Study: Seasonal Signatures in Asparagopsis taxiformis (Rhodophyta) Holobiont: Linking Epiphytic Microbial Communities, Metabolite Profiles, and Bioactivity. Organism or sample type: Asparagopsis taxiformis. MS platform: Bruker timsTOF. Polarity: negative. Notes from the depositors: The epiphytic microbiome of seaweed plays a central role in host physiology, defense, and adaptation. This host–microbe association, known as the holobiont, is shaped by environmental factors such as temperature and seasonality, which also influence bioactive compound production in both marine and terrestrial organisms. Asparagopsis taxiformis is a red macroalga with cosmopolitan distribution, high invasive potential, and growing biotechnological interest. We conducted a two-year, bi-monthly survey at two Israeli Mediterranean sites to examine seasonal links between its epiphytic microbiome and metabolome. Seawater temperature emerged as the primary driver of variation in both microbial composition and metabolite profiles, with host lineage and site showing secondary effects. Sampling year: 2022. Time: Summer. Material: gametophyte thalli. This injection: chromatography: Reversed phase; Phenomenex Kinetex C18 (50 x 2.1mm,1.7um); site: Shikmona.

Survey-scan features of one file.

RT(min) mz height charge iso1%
9.79 305.003 2.5e3 - -
9.79 345.016 2.3e3 - -
9.79 678.452 1.3e3 - -
9.79 456.269 1.2e3 - -
9.85 999.624 2.6e3 - -
9.85 511.261 1.6e3 - -
9.85 468.251 1.6e3 - -
9.85 691.288 1.3e3 - -
9.89 237.099 1.3e3 - -
9.92 521.328 2.5e3 - -
9.92 475.322 2.0e3 - -
9.92 429.213 1.8e3 - -
9.98 435.297 1.8e3 - -
9.98 421.281 1.8e3 - -
9.98 311.296 1.4e3 - -
10.04 935.593 2.0e3 - -
10.07 645.514 1.3e3 - -
10.10 807.532 2.5e3 - -
10.10 843.620 1.6e3 - -
10.10 621.478 1.5e3 - -
10.14 239.060 1.8e3 - -
10.17 734.309 2.8e3 - -
10.17 745.502 1.9e3 - -
10.17 411.257 1.7e3 - -
10.17 598.369 1.1e3 - -
10.20 277.182 1.3e3 - -
10.20 226.831 1.3e3 - -
10.23 626.272 2.3e3 - -
10.23 609.558 2.3e3 - -
10.23 378.296 1.6e3 - -
10.26 442.265 2.0e3 - -
10.29 853.488 2.4e3 - -
10.29 889.463 2.3e3 - -
10.32 523.394 2.5e3 - -
10.32 809.542 2.4e3 - -
10.32 405.037 2.3e3 - -
10.36 678.278 2.4e3 1 54
10.36 517.288 1.7e3 - -
10.36 689.316 1.3e3 - -
10.39 450.872 2.7e3 2 62
10.39 677.281 1.8e3 - -
10.39 172.911 1.6e3 - -
10.39 556.302 1.5e3 - -
10.42 616.462 2.4e3 - -
10.42 582.359 1.7e3 - -
10.42 487.366 1.4e3 - -
10.42 623.575 1.3e3 - -
10.45 665.490 2.0e3 - -
10.45 836.564 1.6e3 - -
10.45 775.558 1.6e3 - -
10.45 452.456 1.5e3 - -
10.45 489.380 1.2e3 - -
10.48 733.505 2.1e3 - -
10.48 905.440 1.7e3 - -
10.48 299.260 1.4e3 - -
10.51 662.328 2.3e3 - -
10.51 975.626 2.1e3 - -
10.51 927.471 2.0e3 - -
10.55 695.476 2.5e3 - -
10.55 367.262 2.0e3 - -
10.55 837.573 2.0e3 - -
10.58 674.383 1.5e3 - -
10.58 129.056 1.5e3 - -
10.58 121.030 1.5e3 - -
10.58 468.236 1.2e3 - -
10.61 585.361 2.2e3 - -
10.61 366.269 1.7e3 - -
10.61 517.281 1.7e3 - -
10.61 297.244 1.4e3 - -
10.61 352.205 1.4e3 - -
10.61 688.400 1.2e3 - -
10.64 345.283 1.9e3 - -
10.64 750.305 1.6e3 - -
10.64 486.273 1.4e3 - -
10.64 607.456 1.3e3 - -
10.67 769.487 2.0e3 - -
10.67 751.537 1.8e3 - -
10.67 131.945 1.7e3 - -
10.67 340.326 1.3e3 - -
10.67 294.180 1.1e3 - -
10.70 691.287 2.0e3 - -
10.70 549.423 1.9e3 - -
10.70 421.149 1.6e3 - -
10.70 570.331 1.4e3 - -
10.70 124.991 1.3e3 - -
10.73 367.162 2.6e3 - -
10.73 833.677 2.6e3 - -
10.73 851.508 2.1e3 - -
10.73 144.965 1.9e3 - -
10.73 487.269 1.8e3 - -
10.73 276.875 1.8e3 - -
10.73 609.438 1.6e3 - -
10.76 621.482 2.5e3 - -
10.76 463.879 2.1e3 - -
10.76 732.330 1.9e3 - -
10.76 571.327 1.9e3 - -
10.76 598.371 1.9e3 - -
10.76 569.283 1.7e3 - -
10.76 774.636 1.6e3 - -
10.76 554.363 1.6e3 - -
10.76 591.338 1.5e3 - -
10.76 606.448 1.3e3 - -
10.76 359.263 1.3e3 - -
10.76 689.313 1.3e3 - -
10.79 738.473 2.7e3 - -
10.79 383.175 2.2e3 - -
10.79 425.186 2.0e3 - -
10.79 719.077 1.8e3 1 68
10.79 718.661 1.6e3 2 105
10.79 239.094 1.6e3 - -
10.79 725.455 1.6e3 - -
10.79 455.271 1.4e3 - -
10.79 625.400 1.4e3 - -
10.79 755.426 1.4e3 - -
10.79 526.313 1.2e3 - -
10.82 706.586 2.6e3 - -
10.82 917.442 2.4e3 - -
10.82 232.925 2.3e3 - -
10.82 320.999 2.0e3 - -
10.82 707.580 1.8e3 - -
10.82 719.103 1.6e3 - -
10.82 718.724 1.5e3 - -
10.82 718.929 1.4e3 - -
10.82 469.287 1.4e3 - -
10.82 677.278 1.2e3 - -
10.86 311.118 2.4e3 - -
10.86 443.142 2.3e3 - -
10.86 613.330 2.0e3 - -
10.86 647.306 1.6e3 - -
10.86 718.875 1.6e3 - -
10.89 742.655 2.4e3 - -
10.89 696.615 2.3e3 - -
10.89 502.420 2.2e3 - -
10.89 755.529 2.0e3 - -
10.89 478.884 1.8e3 - -
10.89 765.556 1.7e3 - -
10.89 514.361 1.3e3 - -
10.89 325.185 1.2e3 - -
10.89 313.114 1.2e3 - -
10.92 787.555 2.4e3 - -
10.92 731.627 2.2e3 - -
10.92 645.514 1.8e3 - -
10.92 145.033 1.8e3 - -
10.92 805.504 1.8e3 - -
10.92 433.264 1.8e3 - -
10.92 739.471 1.8e3 - -
10.92 731.437 1.5e3 - -
10.92 671.298 1.3e3 - -
10.92 419.302 1.3e3 - -
10.95 363.185 2.5e3 - -
10.95 531.373 1.8e3 - -
10.95 669.605 1.7e3 - -
10.95 452.018 1.7e3 - -
10.95 657.336 1.4e3 - -
10.95 779.574 1.4e3 - -
10.98 170.845 2.4e3 - -
10.98 773.633 2.3e3 - -
10.98 237.099 2.2e3 - -
10.98 284.262 2.2e3 - -
10.98 174.841 2.1e3 - -
10.98 710.494 1.7e3 - -
10.98 480.308 1.6e3 - -
10.98 691.520 1.6e3 - -
10.98 308.198 1.2e3 - -
11.01 669.300 2.3e3 1 62
11.01 477.388 2.1e3 - -
11.01 528.450 2.0e3 - -
11.01 755.567 2.0e3 - -
11.01 332.289 1.9e3 - -
11.01 747.543 1.4e3 - -
11.01 517.285 1.3e3 - -
11.04 873.503 2.3e3 1 52
11.04 627.521 2.1e3 - -
11.04 199.171 2.0e3 - -
11.04 381.374 1.6e3 - -
11.04 187.877 1.5e3 - -
11.04 404.328 1.4e3 - -
11.07 762.579 2.5e3 1 65
11.07 692.580 1.9e3 - -
11.07 973.385 1.6e3 - -
11.07 613.505 1.4e3 - -
11.07 130.993 1.2e3 - -
11.10 728.639 2.5e3 - -
11.10 997.430 2.3e3 - -
11.10 302.988 1.6e3 - -
11.10 824.647 1.6e3 - -
11.10 198.840 1.4e3 - -
11.13 288.779 2.6e3 - -
11.13 196.843 1.8e3 - -
11.13 132.923 1.7e3 - -
11.13 899.474 1.5e3 - -
11.13 320.998 1.5e3 - -
11.15 659.431 2.1e3 - -
11.15 486.273 1.2e3 - -
11.18 127.001 2.5e3 - -
11.18 521.904 2.5e3 - -
11.18 232.925 1.6e3 - -
11.18 159.940 1.1e3 - -
11.20 101.924 2.0e3 - -
11.20 102.932 1.2e3 - -
11.23 749.540 2.3e3 - -
11.23 949.467 2.1e3 - -
11.23 172.911 1.7e3 - -
11.27 131.945 2.2e3 - -
11.29 405.037 2.5e3 - -
11.29 391.021 2.2e3 - -
11.29 305.004 1.2e3 - -
11.31 556.301 2.6e3 - -
11.31 332.295 1.6e3 - -
11.33 218.853 1.4e3 - -
11.47 720.296 2.2e3 - -
11.54 316.780 2.0e3 - -
11.54 234.921 1.8e3 - -
11.56 199.897 2.8e3 - -
11.58 237.916 2.0e3 - -
11.58 411.257 1.2e3 - -
11.58 239.912 1.2e3 - -
11.61 214.860 1.9e3 - -
11.61 174.954 1.8e3 - -
11.63 156.944 2.1e3 - -
11.63 419.811 1.2e3 - -
11.65 202.891 2.8e3 - -
11.65 120.923 1.3e3 - -
11.67 420.972 2.6e3 - -
11.67 358.845 1.9e3 - -
11.67 298.880 1.9e3 - -
11.67 218.853 1.7e3 - -
11.67 420.808 1.7e3 - -
11.67 160.935 1.5e3 - -
11.67 322.877 1.4e3 - -
11.70 279.871 2.7e3 - -
11.70 438.818 2.2e3 - -
11.70 338.762 1.9e3 - -
11.70 300.875 1.8e3 - -
11.70 176.885 1.7e3 - -
11.70 340.833 1.6e3 - -
11.70 382.843 1.2e3 - -
11.72 280.868 2.6e3 - -
11.72 500.780 1.4e3 - -
11.74 294.832 2.4e3 - -
11.74 138.890 1.8e3 - -
11.74 691.286 1.2e3 - -
11.76 178.844 2.6e3 - -
11.76 180.842 2.4e3 - -
11.76 512.185 1.7e3 - -
11.80 227.831 1.4e3 - -
11.85 134.973 1.5e3 - -
11.85 236.863 1.4e3 - -
11.87 302.834 1.4e3 - -
11.89 248.896 1.5e3 - -
11.91 180.927 2.2e3 - -
11.95 429.213 2.7e3 1 44
11.95 116.973 1.6e3 - -
11.98 458.827 2.2e3 - -
11.98 118.952 2.2e3 - -
12.00 340.799 1.7e3 - -
12.02 234.873 2.3e3 - -
12.02 342.827 1.4e3 - -
12.04 237.872 2.4e3 - -
12.04 300.811 1.8e3 - -
12.06 162.894 2.6e3 - -
12.06 156.895 1.6e3 - -
12.06 239.871 1.6e3 - -
12.06 339.003 1.3e3 - -
12.08 236.871 1.8e3 - -
12.08 242.874 1.7e3 - -
12.11 132.924 1.6e3 - -
12.15 423.819 1.8e3 - -
12.15 160.893 1.6e3 - -
12.15 394.853 1.4e3 - -
12.17 522.807 2.2e3 - -
12.17 159.894 1.7e3 - -
12.17 220.914 1.7e3 - -
12.17 482.872 1.6e3 - -
12.18 238.836 1.4e3 - -
12.18 640.782 1.3e3 - -
12.18 628.772 1.3e3 - -
12.20 824.726 2.5e3 - -
12.20 270.943 2.1e3 - -
12.20 718.762 1.8e3 - -
12.22 416.900 2.3e3 - -
12.22 273.884 1.6e3 - -
12.24 310.878 2.5e3 - -
12.24 562.769 2.1e3 - -
12.24 395.851 2.0e3 - -
12.24 403.823 1.8e3 - -
12.24 384.876 1.6e3 - -
12.24 408.855 1.6e3 - -
12.24 668.734 1.3e3 - -
12.24 328.889 1.2e3 - -
12.25 310.936 2.3e3 - -
12.25 368.849 1.9e3 - -
12.27 496.797 2.6e3 - -
12.27 244.906 2.1e3 - -
12.27 632.794 1.1e3 - -
12.29 456.835 2.8e3 - -
12.29 428.837 1.5e3 - -
12.29 579.812 1.4e3 - -
12.30 562.800 1.5e3 - -
12.32 166.958 1.6e3 - -
12.32 417.862 1.5e3 - -
12.32 564.792 1.4e3 - -
12.34 376.907 2.6e3 - -
12.34 246.943 2.0e3 - -
12.34 474.849 1.4e3 - -
12.34 368.885 1.3e3 - -
12.36 204.913 2.5e3 - -
12.36 580.813 1.7e3 - -
12.37 436.844 1.7e3 - -
12.37 328.885 1.4e3 - -
12.37 184.968 1.4e3 - -
12.41 434.855 2.1e3 - -
12.41 330.880 1.4e3 - -
12.41 476.837 1.4e3 - -
12.42 370.873 2.0e3 - -
12.46 204.971 2.0e3 - -
12.68 264.909 2.0e3 - -
12.68 224.916 2.0e3 - -
12.75 255.233 1.6e3 - -
12.80 330.881 1.1e3 - -
12.92 118.952 1.2e3 - -
12.99 154.947 1.3e3 - -
13.13 204.971 1.2e3 - -
13.16 154.948 1.2e3 - -
13.26 201.026 2.4e3 - -
13.30 144.965 1.3e3 - -
13.51 156.943 1.8e3 - -
13.51 204.971 1.5e3 - -
13.56 434.846 2.2e3 - -
13.56 134.974 1.4e3 - -
13.58 306.898 1.8e3 - -
13.58 500.816 1.8e3 - -
13.59 246.930 1.8e3 - -
13.59 376.908 1.4e3 - -
13.63 506.833 2.6e3 - -
13.63 270.943 1.4e3 - -
13.65 416.842 1.9e3 - -
13.65 262.908 1.5e3 - -
13.67 166.958 1.7e3 - -
13.71 407.017 2.5e3 - -
13.71 512.982 1.7e3 - -
13.73 341.045 1.8e3 - -
13.76 310.936 1.3e3 - -
13.78 143.916 1.2e3 - -
13.81 244.906 2.4e3 - -
13.81 288.888 2.0e3 - -
13.81 161.100 1.6e3 - -
13.81 306.898 1.4e3 - -
13.83 261.026 1.8e3 - -
13.83 456.804 1.7e3 - -
13.85 390.832 2.2e3 - -
13.85 116.973 1.3e3 - -
13.87 310.878 2.4e3 - -
13.88 350.840 2.5e3 - -
13.88 260.849 1.3e3 - -
13.92 286.891 1.9e3 - -
13.94 352.863 2.0e3 - -
13.96 220.914 1.4e3 - -
13.97 206.156 2.5e3 - -
13.97 180.927 1.7e3 - -
14.01 311.169 2.2e3 - -
14.01 300.810 1.6e3 - -
14.01 115.920 1.4e3 - -
14.06 305.216 2.6e3 - -
14.17 274.182 2.1e3 - -
14.17 261.060 1.4e3 - -
14.19 172.843 1.9e3 - -
14.21 196.869 2.2e3 - -
14.26 216.854 2.6e3 - -
14.26 240.079 1.3e3 - -
14.28 443.142 1.9e3 - -
14.30 256.847 2.5e3 - -
14.30 156.955 1.3e3 - -
14.33 383.175 1.2e3 - -
14.37 307.196 2.4e3 - -
14.39 343.268 1.6e3 - -
14.39 158.939 1.4e3 - -
14.40 449.294 2.1e3 - -
14.42 453.271 2.6e3 - -
14.44 130.944 1.8e3 - -
14.44 475.386 1.5e3 - -
14.46 467.231 2.5e3 - -
14.46 617.483 1.9e3 - -
14.46 365.218 1.3e3 - -
14.47 375.294 2.6e3 - -
14.47 327.179 1.3e3 - -
14.49 213.186 1.5e3 - -
14.49 469.239 1.4e3 - -
14.53 468.289 2.2e3 - -
14.53 465.225 1.8e3 - -
14.53 719.319 1.3e3 - -
14.53 115.921 1.2e3 - -
14.53 686.309 1.2e3 - -
14.54 312.291 1.6e3 - -
14.54 587.340 1.5e3 - -
14.54 512.362 1.3e3 - -
14.56 676.270 1.8e3 - -
14.56 529.463 1.5e3 - -
14.56 534.354 1.2e3 - -
14.58 299.044 1.2e3 - -
14.59 198.897 1.6e3 - -
14.61 172.958 2.5e3 - -
14.61 221.067 1.7e3 - -
14.63 236.917 1.5e3 - -
14.65 135.895 2.1e3 - -
14.70 240.079 1.3e3 - -
14.74 276.875 2.5e3 - -
14.74 156.955 1.4e3 - -
